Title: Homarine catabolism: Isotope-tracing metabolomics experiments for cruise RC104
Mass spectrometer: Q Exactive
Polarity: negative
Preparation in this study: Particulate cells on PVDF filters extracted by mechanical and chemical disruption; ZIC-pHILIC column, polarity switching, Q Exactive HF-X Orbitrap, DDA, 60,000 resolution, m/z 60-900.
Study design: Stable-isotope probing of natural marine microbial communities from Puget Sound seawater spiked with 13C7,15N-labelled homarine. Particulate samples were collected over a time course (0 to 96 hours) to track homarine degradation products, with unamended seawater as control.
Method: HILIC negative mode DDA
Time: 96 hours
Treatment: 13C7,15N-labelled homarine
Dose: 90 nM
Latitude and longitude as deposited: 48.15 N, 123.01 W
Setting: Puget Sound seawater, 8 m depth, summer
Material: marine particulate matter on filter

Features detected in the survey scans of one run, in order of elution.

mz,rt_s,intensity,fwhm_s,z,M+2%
165.0394,674,3.9e4,11,-,-
125.0038,674,1.8e4,10,-,-
63.9994,674,1.6e4,10,-,-
61.0363,674,1.5e4,21,-,-
201.0760,674,1.4e4,10,-,-
97.9727,675,2.8e4,34,-,-
174.0762,675,2.3e4,29,-,-
345.1299,675,2.1e4,15,-,-
163.0424,677,5.3e4,15,-,-
110.9331,677,5.0e4,6,-,-
136.0320,677,4.0e4,17,-,-
129.0545,677,1.7e4,39,-,-
243.0982,678,6.5e4,19,-,-
88.0390,678,4.4e4,5,-,-
166.8335,678,2.6e4,22,-,-
96.9859,679,3.9e4,14,-,-
170.9126,679,3.9e4,8,-,-
160.0605,679,3.0e4,11,-,-
61.9901,680,7.9e4,16,-,-
136.8796,680,3.3e4,30,-,-
97.0185,680,3.3e4,27,-,-
159.0652,680,2.7e4,38,-,-
98.9830,680,1.7e4,14,-,-
154.9148,680,1.5e4,29,-,-
96.9208,682,9.6e4,17,-,-
107.0350,682,6.3e4,5,-,-
98.9592,682,4.1e4,62,-,-
62.0126,682,2.3e4,13,-,-
98.9135,682,1.4e4,19,-,-
110.9331,683,5.1e4,5,-,-
62.9840,683,5.0e4,65,-,-
96.9588,683,2.3e4,11,-,-
62.9912,683,1.7e4,14,-,-
230.9491,683,1.6e4,28,-,-
295.0723,683,1.4e4,10,-,-
132.9531,684,3.0e4,14,-,-
132.8990,684,1.7e4,10,-,-
198.9535,685,3.3e4,19,-,-
128.8816,685,2.4e4,35,-,-
61.9780,685,2.4e4,38,-,-
228.9521,685,2.3e4,34,-,-
208.9339,686,7.0e4,20,-,-
174.0448,686,3.9e4,6,-,-
217.0362,686,2.3e4,24,-,-
252.9411,686,2.0e4,21,-,-
138.8590,686,1.6e4,25,-,-
130.9560,687,6.4e4,26,-,-
96.9530,687,4.1e4,10,-,-
157.0608,687,2.6e4,15,-,-
61.8612,687,1.7e4,16,-,-
61.0167,688,8.1e4,22,-,-
184.0065,688,5.8e4,22,-,-
96.9507,688,4.5e4,36,-,-
204.8246,688,1.9e4,8,-,-
72.9918,688,1.8e4,51,-,-
99.2202,688,1.8e4,11,-,-
97.2163,688,1.6e4,11,-,-
387.9916,688,1.5e4,10,-,-
147.0289,688,1.5e4,7,-,-
195.0502,689,4.2e4,13,-,-
116.9164,689,3.3e4,37,-,-
179.0551,689,3.2e4,23,-,-
193.0168,689,2.5e4,28,-,-
243.0829,689,2.2e4,12,-,-
100.9697,690,7.3e4,57,-,-
97.2154,690,4.4e4,15,-,-
247.0585,690,2.9e4,9,-,-
103.0023,690,2.2e4,52,-,-
150.8593,690,1.9e4,6,-,-
130.5021,690,1.6e4,7,-,-
131.2758,690,1.5e4,9,-,-
186.8818,692,9.3e4,11,-,-
118.0497,692,6.9e4,16,-,-
210.9309,692,3.0e4,20,-,-
171.9136,692,2.3e4,18,-,-
212.8612,693,4.4e4,15,-,-
216.8557,693,4.0e4,7,-,-
61.9980,693,2.9e4,44,-,-
187.8826,693,2.8e4,15,-,-
172.9100,693,2.7e4,17,-,-
240.7890,693,2.6e4,8,-,-
98.9836,693,2.1e4,9,-,-
126.0104,693,1.6e4,11,-,-
168.9156,694,1.0e5,15,-,-
188.8790,694,1.0e5,11,1,32
84.0077,694,9.9e4,35,-,-
226.8085,694,9.4e4,5,-,-
170.9127,694,8.2e4,17,-,-
96.9623,694,8.1e4,10,-,-
206.8452,694,7.8e4,9,-,-
217.9294,694,6.6e4,8,-,-
222.8143,694,6.0e4,6,-,-
214.8584,694,5.5e4,10,-,-
219.9266,694,5.1e4,7,-,-
208.8423,694,4.5e4,10,-,-
204.8480,694,4.5e4,7,-,-
166.8337,694,4.1e4,10,-,-
379.0823,694,3.6e4,12,-,-
115.9196,694,3.4e4,29,-,-
181.9622,694,2.9e4,5,-,-
169.9164,694,2.9e4,18,-,-
137.9438,694,2.8e4,10,-,-
202.8595,694,2.1e4,10,-,-
188.8469,694,2.1e4,6,-,-
168.8837,694,1.8e4,20,-,-
221.9239,694,1.7e4,8,-,-
238.7919,694,1.7e4,9,-,-
210.8395,694,1.5e4,9,-,-
123.6821,694,1.3e4,36,-,-
377.0853,695,8.5e4,10,-,-
184.8932,695,5.4e4,10,-,-
228.8057,695,5.1e4,5,-,-
96.7223,695,4.5e4,18,-,-
186.8903,695,4.4e4,11,-,-
61.1150,696,1.1e5,15,-,-
184.9264,696,8.3e4,7,-,-
166.8345,696,7.5e4,7,-,-
135.8936,696,5.3e4,12,-,-
168.8311,696,5.1e4,4,-,-
161.8413,696,3.1e4,7,-,-
199.9633,696,2.4e4,7,-,-
204.8565,696,2.2e4,10,-,-
98.7117,696,1.7e4,19,-,-
116.9586,696,1.5e4,22,-,-
136.8620,697,8.8e4,42,-,-
158.8457,697,7.4e4,5,-,-
174.8281,697,7.3e4,7,-,-
171.8310,697,7.0e4,6,-,-
152.9465,697,5.8e4,11,-,-
153.8675,697,5.6e4,7,-,-
201.8013,697,5.4e4,10,-,-
318.0955,697,5.2e4,24,-,-
171.0054,697,5.1e4,12,-,-
174.8262,697,4.6e4,5,-,-
155.8646,697,4.5e4,6,-,-
176.8251,697,3.0e4,6,-,-
183.9300,697,2.9e4,14,-,-
302.0234,697,2.9e4,10,-,-
226.9065,697,2.0e4,5,-,-
76.9576,697,1.8e4,10,-,-
118.9504,697,1.7e4,10,-,-
145.0131,697,1.6e4,20,-,-
256.0952,697,1.5e4,6,-,-
137.8906,697,1.4e4,11,-,-
166.9270,699,6.9e4,14,-,-
74.9606,699,4.2e4,16,-,-
193.8148,699,2.7e4,11,-,-
151.9501,699,2.7e4,19,-,-
210.9376,699,2.2e4,6,-,-
197.0213,699,1.7e4,7,-,-
61.0031,699,1.7e4,20,-,-
171.1381,699,1.6e4,6,-,-
224.9179,699,1.5e4,21,-,-
190.9422,699,1.5e4,10,-,-
112.0391,699,1.4e4,15,-,-
128.0313,700,1.1e5,10,-,-
163.9863,700,5.0e4,6,-,-
125.0031,700,2.6e4,11,-,-
125.0055,700,1.9e4,6,-,-
105.9881,700,1.5e4,38,-,-
214.0809,701,1.1e5,14,-,-
61.0008,701,8.6e4,7,-,-
71.0125,701,5.1e4,33,-,-
150.9583,701,4.0e4,31,-,-
152.9702,701,2.7e4,7,-,-
129.0545,701,2.4e4,23,-,-
211.0369,701,1.6e4,12,-,-
92.9659,701,1.6e4,9,-,-
187.0967,701,1.5e4,34,-,-
129.0181,703,9.6e4,28,-,-
116.9272,703,9.1e4,34,-,-
95.9748,703,6.3e4,15,-,-
191.0552,703,4.7e4,9,-,-
143.9144,703,2.6e4,15,-,-
99.0186,703,2.6e4,8,-,-
123.0550,703,2.1e4,10,-,-
119.9776,703,1.6e4,28,-,-
280.1035,704,7.2e4,24,-,-
145.0509,704,6.0e4,30,-,-
175.0602,704,5.2e4,13,-,-
172.9759,704,4.7e4,28,-,-
94.9629,704,4.2e4,43,-,-
148.0504,704,3.5e4,21,-,-
155.9992,704,3.5e4,14,-,-
191.9747,704,3.4e4,27,-,-
99.9244,704,2.4e4,19,-,-
208.9492,704,2.3e4,30,-,-
96.0077,704,2.2e4,17,-,-
125.0344,704,2.1e4,9,-,-
222.9293,704,1.9e4,26,-,-
65.9972,704,1.9e4,16,-,-
207.9524,704,1.9e4,27,-,-
140.0453,704,1.5e4,15,-,-
190.9740,705,8.8e4,28,-,-
61.0169,705,7.8e4,8,-,-
141.0002,705,5.8e4,14,-,-
140.9181,705,4.6e4,12,-,-
92.9267,705,4.5e4,5,-,-
142.9161,705,4.5e4,17,-,-
155.0009,705,4.1e4,9,-,-
192.9716,705,3.7e4,27,-,-
331.1145,705,3.5e4,20,-,-
241.0113,705,3.4e4,11,-,-
154.0169,705,1.7e4,13,-,-
138.9132,705,1.4e4,51,-,-
157.9969,705,1.3e4,20,-,-
267.0718,706,3.8e4,50,-,-
211.2782,706,3.2e4,11,-,-
93.0081,706,2.4e4,22,-,-
102.9874,706,2.2e4,34,-,-
106.9424,706,1.5e4,27,-,-
173.0445,708,2.9e4,38,-,-
66.0084,708,2.3e4,11,-,-
135.9815,708,1.9e4,27,-,-
168.0142,708,1.9e4,16,-,-
119.0336,708,1.7e4,28,-,-
154.0863,708,1.4e4,33,-,-
206.9517,709,6.8e4,27,-,-
212.8741,709,4.1e4,17,-,-
211.2791,709,4.0e4,28,-,-
127.0501,709,2.7e4,17,-,-
212.1306,709,2.7e4,36,-,-
114.9004,709,2.1e4,22,-,-
185.0409,709,2.0e4,13,-,-
141.9652,709,1.4e4,46,-,-
138.9695,709,1.3e4,12,-,-
113.0343,710,2.4e4,32,-,-
100.9447,710,1.4e4,35,-,-
90.9322,712,2.5e4,36,-,-
85.0281,713,5.9e4,41,-,-
156.9420,713,5.8e4,28,-,-
198.9553,713,2.7e4,23,-,-
133.0314,713,2.5e4,41,-,-
159.0663,713,2.0e4,24,-,-
272.9240,713,1.7e4,27,-,-
147.0664,713,1.6e4,10,-,-
133.0395,713,1.5e4,14,-,-
96.9760,715,8.0e4,32,-,-
120.0554,715,4.7e4,19,-,-
130.0398,715,3.9e4,18,-,-
90.0084,715,2.1e4,16,-,-
144.0556,715,1.8e4,15,-,-
172.0618,715,1.5e4,19,-,-
119.0238,715,1.4e4,21,-,-
131.0450,716,1.0e5,24,-,-
173.9766,716,2.1e4,23,-,-
180.9572,716,1.8e4,24,-,-
61.0007,718,9.1e4,20,-,-
97.9720,718,5.7e4,11,-,-
105.0445,718,5.1e4,20,-,-
131.0351,718,3.7e4,22,-,-
150.0662,718,3.4e4,27,-,-
212.0182,718,2.9e4,25,-,-
188.9535,718,2.5e4,23,-,-
214.9330,718,2.0e4,28,-,-
166.0533,719,6.5e4,155,-,-
286.0694,719,2.8e4,23,-,-
96.0553,719,1.6e4,28,-,-
134.9594,720,4.6e4,43,-,-
98.9477,720,2.9e4,91,-,-
363.0780,720,2.5e4,20,-,-
174.9734,720,1.4e4,32,-,-
95.9788,721,1.0e5,104,-,-
237.1239,721,3.0e4,78,-,-
171.0252,721,1.4e4,20,-,-
61.0167,724,1.0e5,11,-,-
144.0141,724,2.3e4,20,-,-
146.9648,724,1.6e4,20,-,-
96.9587,724,1.5e4,12,-,-
215.0513,726,7.8e4,20,-,-
166.0281,726,2.8e4,15,-,-
84.9498,726,2.4e4,60,-,-
99.0074,726,1.3e4,43,-,-
113.0231,727,9.1e4,39,-,-
82.9528,727,5.1e4,77,-,-
125.8990,727,2.8e4,93,-,-
235.1208,727,1.8e4,38,-,-
160.9532,727,1.7e4,154,-,-
254.0281,728,3.7e4,18,-,-
172.9569,728,2.8e4,34,-,-
284.2672,728,2.0e4,67,-,-
65.9972,728,1.8e4,11,-,-
100.0026,728,1.7e4,13,-,-
539.1381,728,1.4e4,19,-,-
244.0158,729,4.9e4,30,-,-
147.0286,729,2.7e4,17,-,-
95.9564,729,1.4e4,15,-,-
194.9050,729,1.3e4,15,-,-
76.9687,731,1.1e5,51,-,-
147.0417,731,1.0e5,23,-,-
404.1039,731,5.7e4,12,-,-
187.0257,731,5.1e4,25,-,-
203.9911,731,4.1e4,11,-,-
143.0337,731,3.4e4,20,-,-
215.0449,731,3.1e4,16,-,-
357.1034,731,2.3e4,25,-,-
205.9885,731,1.8e4,14,-,-
329.0299,731,1.7e4,27,-,-
239.1396,731,1.6e4,46,-,-
151.0615,731,1.4e4,10,-,-
117.0907,731,1.3e4,26,-,-
315.0681,732,4.1e4,13,-,-
80.0104,732,3.3e4,160,-,-
188.0555,732,3.1e4,24,-,-
256.2358,732,2.4e4,61,-,-
355.0478,732,1.9e4,8,-,-
157.0101,732,1.7e4,5,-,-
158.9552,732,1.5e4,93,-,-
235.9531,732,1.4e4,24,-,-
61.0007,733,1.1e5,6,-,-
104.0339,733,8.9e4,21,-,-
407.0954,733,6.4e4,18,-,-
92.9271,733,3.8e4,12,-,-
136.8619,733,3.5e4,43,-,-
217.0823,733,2.5e4,28,-,-
125.8978,733,2.0e4,39,-,-
219.9686,733,1.4e4,13,-,-
245.0165,733,1.4e4,7,-,-
259.9935,735,3.9e4,30,-,-
337.0501,735,1.6e4,18,-,-
212.0253,735,1.6e4,61,-,-
116.0190,735,1.5e4,47,-,-
504.1643,736,2.4e4,28,-,-
61.0022,736,1.4e4,34,-,-
123.0551,737,5.3e4,28,-,-
118.0398,737,4.9e4,11,-,-
346.0553,737,4.6e4,34,-,-
150.0660,737,4.2e4,8,-,-
133.0507,737,4.1e4,10,-,-
159.0664,737,4.0e4,5,-,-
157.0508,737,3.6e4,13,-,-
177.0772,737,2.1e4,22,-,-
121.0394,737,2.0e4,46,-,-
202.0725,737,1.5e4,14,-,-
138.0185,737,1.5e4,55,-,-
149.0457,737,1.4e4,26,-,-
61.0170,739,8.2e4,7,-,-
115.0751,739,7.9e4,70,-,-
96.9760,739,7.1e4,22,-,-
211.2783,739,4.3e4,22,-,-
211.9114,739,3.7e4,6,-,-
302.0233,739,3.2e4,7,-,-
146.0236,739,2.0e4,40,-,-
248.9728,739,1.9e4,43,-,-
302.0256,740,6.3e4,9,-,-
101.0594,740,5.7e4,161,-,-
87.0438,740,5.3e4,76,-,-
115.0387,740,3.8e4,74,-,-
246.0133,740,1.9e4,30,-,-
211.0664,740,1.5e4,10,-,-
148.0515,740,1.5e4,17,-,-
61.0360,741,5.3e4,15,-,-
95.0237,741,3.5e4,15,-,-
186.0775,741,2.5e4,15,-,-
108.0190,741,2.1e4,46,-,-
96.0553,741,2.0e4,10,-,-
61.0032,741,2.0e4,20,-,-
138.0296,741,1.8e4,18,-,-
164.0104,741,1.7e4,11,-,-
146.0713,741,1.6e4,13,-,-
108.0553,741,1.4e4,22,-,-
144.9743,742,3.6e4,158,-,-
172.8292,742,1.9e4,26,-,-
339.0235,744,7.7e4,23,-,-
145.0509,744,7.4e4,13,-,-
134.0347,744,5.3e4,14,-,-
98.9726,744,4.4e4,32,-,-
486.0766,744,2.6e4,17,-,-
341.9989,744,2.4e4,33,-,-
189.0772,744,2.2e4,13,-,-
519.1557,745,9.6e4,23,-,-
160.0604,745,4.0e4,23,-,-
226.0176,745,3.9e4,30,-,-
212.0165,745,3.2e4,50,-,-
159.0288,745,3.1e4,26,-,-
235.1208,745,2.1e4,22,-,-
219.9685,745,1.6e4,7,-,-
397.0141,745,1.5e4,15,-,-
215.0820,745,1.5e4,46,-,-
284.0085,745,1.4e4,29,-,-
123.9008,746,5.7e4,76,-,-
355.0012,746,3.5e4,18,-,-
131.0814,746,3.4e4,12,-,-
111.0550,746,3.2e4,13,-,-
61.9980,746,3.0e4,24,-,-
244.0586,748,1.1e5,34,-,-
352.9963,748,3.0e4,22,-,-
339.0362,748,2.9e4,20,-,-
61.0255,748,2.4e4,36,-,-
216.1345,748,2.2e4,20,-,-
61.0016,748,2.0e4,17,-,-
682.2123,748,1.8e4,22,-,-
341.0211,748,1.8e4,10,-,-
116.9582,748,1.5e4,14,-,-
244.1410,748,1.5e4,21,-,-
206.1621,748,1.4e4,10,-,-
61.1150,749,1.1e5,20,-,-
283.2638,749,7.0e4,160,-,-
136.9484,749,2.0e4,4,-,-
354.9933,749,2.0e4,23,-,-
